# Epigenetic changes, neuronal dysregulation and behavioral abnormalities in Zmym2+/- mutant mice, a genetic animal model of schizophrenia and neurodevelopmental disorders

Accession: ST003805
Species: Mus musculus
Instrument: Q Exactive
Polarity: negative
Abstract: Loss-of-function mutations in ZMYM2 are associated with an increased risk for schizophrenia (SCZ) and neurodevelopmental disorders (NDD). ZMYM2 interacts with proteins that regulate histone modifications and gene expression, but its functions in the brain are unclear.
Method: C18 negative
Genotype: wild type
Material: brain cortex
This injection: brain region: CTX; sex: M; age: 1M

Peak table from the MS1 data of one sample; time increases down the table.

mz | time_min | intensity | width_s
122.976 | 3.44 | 6.5e5 | 2
122.976 | 3.47 | 6.9e5 | 5
89.024 | 3.49 | 2.1e6 | 42
98.956 | 3.49 | 9.5e5 | 13
242.981 | 3.50 | 3.9e5 | 435
146.962 | 3.52 | 4.0e5 | 10
88.988 | 3.52 | 1.1e6 | 22
112.986 | 3.53 | 1.0e6 | 12
103.920 | 3.53 | 5.8e5 | 8
180.912 | 3.54 | 4.9e5 | 407
103.920 | 3.55 | 5.5e5 | 2
122.976 | 3.56 | 6.3e5 | 2
122.976 | 3.58 | 6.3e5 | 2
103.920 | 3.59 | 5.1e5 | 1
103.920 | 3.61 | 5.0e5 | 1
146.962 | 3.62 | 3.8e5 | 4
88.988 | 3.63 | 1.1e6 | 12
103.920 | 3.63 | 6.1e5 | 1
146.962 | 3.64 | 3.6e5 | 8
138.970 | 3.64 | 3.6e5 | 11
122.976 | 3.65 | 6.7e5 | 5
103.920 | 3.66 | 5.7e5 | 3
87.925 | 3.67 | 5.9e5 | 6
98.956 | 3.69 | 9.6e5 | 6
122.976 | 3.69 | 7.0e5 | 3
87.925 | 3.69 | 5.9e5 | 6
103.920 | 3.71 | 5.4e5 | 3
98.956 | 3.73 | 8.5e5 | 2
112.986 | 3.77 | 1.0e6 | 17
191.946 | 3.77 | 7.6e5 | 565
103.920 | 3.77 | 6.1e5 | 3
129.976 | 3.77 | 4.5e5 | 61
138.970 | 3.77 | 3.4e5 | 5
98.956 | 3.77 | 8.7e5 | 3
140.986 | 3.78 | 7.2e5 | 3
87.925 | 3.80 | 5.5e5 | 1
138.970 | 3.80 | 3.4e5 | 3
103.920 | 3.80 | 5.2e5 | 3
122.976 | 3.87 | 6.5e5 | 2
146.962 | 3.87 | 3.4e5 | 5
